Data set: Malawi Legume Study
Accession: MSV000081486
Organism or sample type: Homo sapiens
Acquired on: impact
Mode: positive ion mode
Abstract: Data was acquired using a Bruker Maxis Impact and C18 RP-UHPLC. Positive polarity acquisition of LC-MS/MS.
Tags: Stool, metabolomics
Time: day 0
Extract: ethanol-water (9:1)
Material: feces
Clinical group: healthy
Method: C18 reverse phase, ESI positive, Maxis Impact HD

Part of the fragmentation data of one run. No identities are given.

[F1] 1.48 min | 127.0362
84.958 ... 21, 108.033 ... 6, 109.024 ... 14, 120.980 ... 7, 127.039 ... 100

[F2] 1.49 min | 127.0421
84.959 ... 81, 99.043 ... 4, 109.031 ... 5, 113.976 ... 8, 120.984 ... 11, 127.039 ... 100

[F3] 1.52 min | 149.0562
105.031 ... 17, 122.023 ... 14, 129.983 ... 9, 131.973 ... 8, 132.003 ... 7, 149.060 ... 100

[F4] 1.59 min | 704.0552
84.911 ... 6, 183.960 ... 7, 192.888 ... 5, 215.956 ... 6, 273.945 ... 8, 279.028 ... 9, 304.334 ... 9, 334.940 ... 5, 364.445 ... 8, 402.967 ... 8, 407.047 ... 6, 431.057 ... 5, 434.704 ... 6, 443.695 ... 8, 454.123 ... 5, 455.040 ... 8, 466.866 ... 10, 516.838 ... 10, 568.888 ... 8, 570.870 ... 5, 597.988 ... 5, 625.122 ... 6, 633.780 ... 5, 643.826 ... 13, 643.946 ... 8, 644.014 ... 100, 645.010 ... 12, 662.790 ... 5

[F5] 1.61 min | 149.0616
77.038 ... 5, 97.027 ... 7, 99.005 ... 4, 105.038 ... 3, 116.072 ... 4, 122.017 ... 5, 122.069 ... 4, 126.998 ... 4, 131.968 ... 3, 132.003 ... 5, 132.099 ... 10, 135.034 ... 5, 137.005 ... 5, 139.018 ... 7, 149.061 ... 100

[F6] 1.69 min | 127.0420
84.958 ... 19, 85.075 ... 4, 86.051 ... 5, 101.017 ... 7, 102.967 ... 17, 111.044 ... 4, 127.039 ... 100

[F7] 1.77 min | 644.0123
172.950 ... 4, 230.913 ... 3, 244.918 ... 4, 252.893 ... 3, 287.107 ... 3, 300.190 ... 4, 303.874 ... 4, 339.221 ... 3, 361.364 ... 5, 382.964 ... 3, 412.368 ... 5, 417.068 ... 3, 436.486 ... 3, 453.140 ... 4, 470.395 ... 8, 497.883 ... 6, 503.335 ... 3, 513.489 ... 4, 517.997 ... 3, 525.943 ... 4, 527.091 ... 4, 583.273 ... 3, 601.975 ... 4, 602.022 ... 11, 622.038 ... 6, 640.984 ... 14, 641.197 ... 4, 644.012 ... 100

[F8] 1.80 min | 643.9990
161.052 ... 63, 184.969 ... 57, 195.134 ... 83, 215.016 ... 57, 232.973 ... 93, 234.899 ... 63, 255.059 ... 80, 313.205 ... 53, 315.766 ... 63, 316.098 ... 73, 328.046 ... 67, 328.392 ... 67, 350.865 ... 73, 371.959 ... 57, 420.890 ... 73, 427.224 ... 100, 462.360 ... 63, 494.776 ... 60, 518.928 ... 80, 541.111 ... 83, 564.770 ... 57, 571.497 ... 97, 571.929 ... 70, 576.212 ... 63, 602.041 ... 70, 641.007 ... 60

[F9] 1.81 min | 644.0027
244.931 ... 3, 274.940 ... 3, 281.965 ... 4, 315.933 ... 3, 351.208 ... 4, 378.780 ... 3, 396.032 ... 4, 408.915 ... 2, 432.115 ... 3, 440.894 ... 2, 448.337 ... 3, 455.999 ... 3, 469.289 ... 3, 474.876 ... 3, 479.079 ... 3, 480.086 ... 3, 486.842 ... 2, 517.987 ... 3, 532.993 ... 3, 544.204 ... 4, 557.914 ... 2, 580.543 ... 3, 602.016 ... 3, 620.727 ... 2, 637.986 ... 3, 641.004 ... 13, 641.503 ... 3, 644.011 ... 100

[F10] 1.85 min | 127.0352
84.958 ... 100, 97.028 ... 15, 102.965 ... 12, 109.089 ... 19, 120.982 ... 16

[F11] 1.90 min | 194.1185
74.932 ... 8, 89.062 ... 8, 134.938 ... 9, 135.046 ... 40, 137.059 ... 12, 140.030 ... 6, 147.992 ... 10, 156.033 ... 6, 165.023 ... 7, 169.979 ... 6, 176.969 ... 7, 178.981 ... 8, 194.120 ... 100

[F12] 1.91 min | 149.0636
91.057 ... 68, 97.007 ... 71, 98.999 ... 88, 125.036 ... 94, 129.999 ... 100, 131.052 ... 59, 136.035 ... 85

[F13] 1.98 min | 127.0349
83.084 ... 9, 84.042 ... 10, 84.960 ... 100, 102.970 ... 22, 120.023 ... 12, 120.992 ... 12

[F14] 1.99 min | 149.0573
88.076 ... 6, 92.050 ... 7, 105.034 ... 11, 117.051 ... 9, 122.080 ... 7, 126.976 ... 6, 130.004 ... 7, 132.003 ... 17, 149.059 ... 100

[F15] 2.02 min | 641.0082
224.939 ... 25, 228.064 ... 27, 245.745 ... 34, 287.949 ... 35, 323.010 ... 27, 331.015 ... 42, 337.199 ... 23, 359.159 ... 30, 368.964 ... 37, 397.227 ... 24, 458.937 ... 30, 486.961 ... 28, 499.928 ... 41, 501.020 ... 24, 505.898 ... 30, 508.923 ... 28, 520.982 ... 28, 523.983 ... 24, 537.100 ... 45, 603.041 ... 28, 641.015 ... 100

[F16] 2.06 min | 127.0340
81.031 ... 3, 83.061 ... 4, 84.944 ... 4, 84.957 ... 4, 85.956 ... 5, 98.975 ... 6, 99.052 ... 7, 102.972 ... 6, 108.046 ... 3, 110.059 ... 11, 113.020 ... 10, 120.979 ... 4, 121.000 ... 5, 125.094 ... 5, 127.038 ... 100

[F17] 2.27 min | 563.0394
136.074 ... 6, 156.011 ... 6, 157.014 ... 8, 195.976 ... 6, 204.089 ... 6, 212.992 ... 6, 247.118 ... 10, 271.031 ... 12, 291.127 ... 6, 292.981 ... 9, 293.016 ... 100, 294.023 ... 13, 295.009 ... 18, 296.014 ... 7, 298.977 ... 6, 311.022 ... 12, 326.992 ... 6, 344.996 ... 13, 362.993 ... 8, 364.870 ... 6, 373.932 ... 8, 376.072 ... 14, 447.038 ... 6, 451.909 ... 6, 483.351 ... 9, 495.117 ... 6, 529.046 ... 6, 557.827 ... 7

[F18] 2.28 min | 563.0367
156.016 ... 6, 186.926 ... 5, 200.045 ... 9, 224.974 ... 8, 257.016 ... 7, 271.031 ... 9, 289.852 ... 7, 290.971 ... 7, 292.950 ... 6, 293.015 ... 100, 294.016 ... 6, 295.009 ... 7, 299.111 ... 11, 311.020 ... 14, 334.962 ... 6, 345.007 ... 11, 363.018 ... 7, 364.074 ... 6, 364.212 ... 10, 380.011 ... 6, 399.081 ... 8, 433.519 ... 10, 434.019 ... 7, 481.982 ... 11, 483.046 ... 6, 506.159 ... 8, 519.386 ... 9, 536.935 ... 6

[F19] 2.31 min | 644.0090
131.082 ... 6, 140.071 ... 5, 176.974 ... 6, 229.951 ... 5, 237.003 ... 7, 294.925 ... 6, 300.996 ... 6, 310.880 ... 7, 310.941 ... 7, 338.103 ... 5, 407.809 ... 6, 430.998 ... 5, 454.893 ... 5, 467.460 ... 7, 508.933 ... 5, 540.021 ... 8, 544.479 ... 8, 554.960 ... 5, 599.760 ... 5, 602.043 ... 12, 607.025 ... 6, 617.931 ... 6, 617.992 ... 5, 619.966 ... 5, 622.014 ... 7, 640.850 ... 5, 641.002 ... 19, 644.012 ... 100

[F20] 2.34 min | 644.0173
160.922 ... 4, 186.964 ... 4, 238.131 ... 4, 244.930 ... 5, 270.916 ... 4, 299.015 ... 4, 311.007 ... 7, 338.002 ... 5, 351.968 ... 4, 353.958 ... 4, 366.876 ... 4, 406.996 ... 5, 420.901 ... 4, 430.123 ... 5, 450.855 ... 4, 457.497 ... 5, 474.748 ... 4, 482.951 ... 4, 518.785 ... 4, 539.986 ... 4, 542.229 ... 4, 582.011 ... 4, 602.026 ... 13, 640.633 ... 7, 640.935 ... 7, 641.007 ... 13, 641.945 ... 4, 644.009 ... 100

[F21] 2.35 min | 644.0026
182.995 ... 42, 213.014 ... 64, 248.946 ... 60, 268.911 ... 44, 322.059 ... 42, 338.109 ... 58, 350.891 ... 42, 369.283 ... 44, 397.252 ... 47, 423.448 ... 47, 432.497 ... 62, 485.882 ... 44, 493.150 ... 56, 496.191 ... 67, 512.959 ... 49, 515.942 ... 42, 518.513 ... 49, 525.904 ... 44, 529.405 ... 51, 532.387 ... 49, 570.502 ... 53, 572.865 ... 40, 574.812 ... 40, 586.062 ... 40, 610.116 ... 40, 640.916 ... 53, 641.011 ... 100, 641.509 ... 40

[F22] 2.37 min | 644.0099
185.049 ... 5, 226.976 ... 7, 262.893 ... 5, 300.924 ... 5, 331.187 ... 10, 331.960 ... 5, 345.240 ... 5, 380.948 ... 5, 428.112 ... 7, 432.206 ... 5, 449.908 ... 8, 455.983 ... 11, 485.811 ... 5, 486.384 ... 7, 494.764 ... 7, 497.451 ... 5, 501.452 ... 5, 517.948 ... 5, 521.449 ... 6, 523.790 ... 5, 530.437 ... 5, 535.033 ... 6, 536.746 ... 4, 540.003 ... 6, 580.782 ... 4, 582.058 ... 7, 641.004 ... 13, 644.011 ... 100

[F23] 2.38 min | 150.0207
84.962 ... 76, 97.967 ... 88, 105.033 ... 91, 108.960 ... 76, 122.019 ... 100, 128.026 ... 76, 131.997 ... 70, 137.027 ... 61

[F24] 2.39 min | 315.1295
105.033 ... 18, 113.060 ... 6, 148.998 ... 6, 149.059 ... 100, 150.064 ... 19, 151.065 ... 4, 154.130 ... 5, 164.006 ... 4, 174.898 ... 3, 179.011 ... 3, 202.008 ... 7, 212.970 ... 5, 217.060 ... 4, 223.905 ... 3, 224.024 ... 3, 241.085 ... 7, 256.125 ... 3, 267.076 ... 3, 273.889 ... 4, 291.964 ... 3, 307.815 ... 8

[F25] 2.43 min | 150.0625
77.036 ... 26, 84.957 ... 28, 105.033 ... 33, 105.071 ... 43, 109.074 ... 43, 117.969 ... 25, 118.986 ... 41, 131.930 ... 39, 132.003 ... 30, 135.056 ... 39, 150.064 ... 100

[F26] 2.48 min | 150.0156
77.039 ... 30, 88.024 ... 19, 90.986 ... 12, 99.008 ... 12, 105.001 ... 11, 105.035 ... 22, 110.005 ... 11, 122.014 ... 19, 128.017 ... 13, 131.031 ... 15, 132.005 ... 26, 133.105 ... 22, 144.980 ... 14, 146.031 ... 12, 147.029 ... 16, 148.154 ... 11, 150.013 ... 100

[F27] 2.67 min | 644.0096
85.026 ... 6, 105.035 ... 9, 201.967 ... 7, 211.977 ... 7, 243.086 ... 6, 254.882 ... 8, 256.111 ... 5, 270.054 ... 7, 290.853 ... 6, 308.857 ... 8, 320.997 ... 6, 384.919 ... 11, 392.391 ... 7, 467.149 ... 6, 491.201 ... 5, 515.154 ... 5, 536.734 ... 5, 540.457 ... 6, 543.021 ... 7, 546.233 ... 5, 565.931 ... 6, 581.086 ... 10, 581.913 ... 6, 621.291 ... 6, 627.323 ... 6, 634.904 ... 7, 641.007 ... 10, 644.010 ... 100

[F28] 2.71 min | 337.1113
123.081 ... 62, 164.976 ... 54, 195.017 ... 62, 198.083 ... 59, 201.001 ... 62, 212.989 ... 43, 244.080 ... 92, 251.055 ... 59, 252.210 ... 70, 263.091 ... 59, 271.047 ... 65, 273.007 ... 100, 289.011 ... 59, 296.022 ... 43, 296.051 ... 76, 298.908 ... 84, 301.105 ... 49, 323.905 ... 49, 331.191 ... 49, 332.233 ... 57, 332.932 ... 70, 335.125 ... 51, 335.155 ... 59

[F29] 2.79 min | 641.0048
125.036 ... 55, 155.094 ... 45, 212.942 ... 61, 305.896 ... 55, 341.941 ... 43, 346.877 ... 47, 360.059 ... 39, 365.120 ... 41, 417.872 ... 49, 432.815 ... 76, 438.097 ... 43, 438.199 ... 47, 439.035 ... 65, 444.971 ... 39, 448.364 ... 49, 453.803 ... 43, 482.815 ... 47, 488.497 ... 51, 499.210 ... 67, 508.094 ... 41, 537.596 ... 43, 542.079 ... 45, 558.751 ... 63, 561.205 ... 41, 585.662 ... 61, 590.621 ... 53, 638.091 ... 41, 641.009 ... 100

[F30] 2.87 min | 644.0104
254.927 ... 6, 287.847 ... 7, 294.987 ... 9, 310.087 ... 11, 312.953 ... 6, 337.106 ... 7, 352.079 ... 13, 379.772 ... 9, 379.985 ... 9, 398.746 ... 7, 409.054 ... 6, 436.682 ... 7, 447.839 ... 8, 452.948 ... 7, 476.971 ... 10, 479.312 ... 11, 485.010 ... 11, 492.830 ... 7, 493.831 ... 8, 509.336 ... 7, 545.109 ... 12, 555.503 ... 7, 572.824 ... 7, 585.038 ... 6, 602.881 ... 10, 622.035 ... 9, 624.083 ... 6, 644.013 ... 100
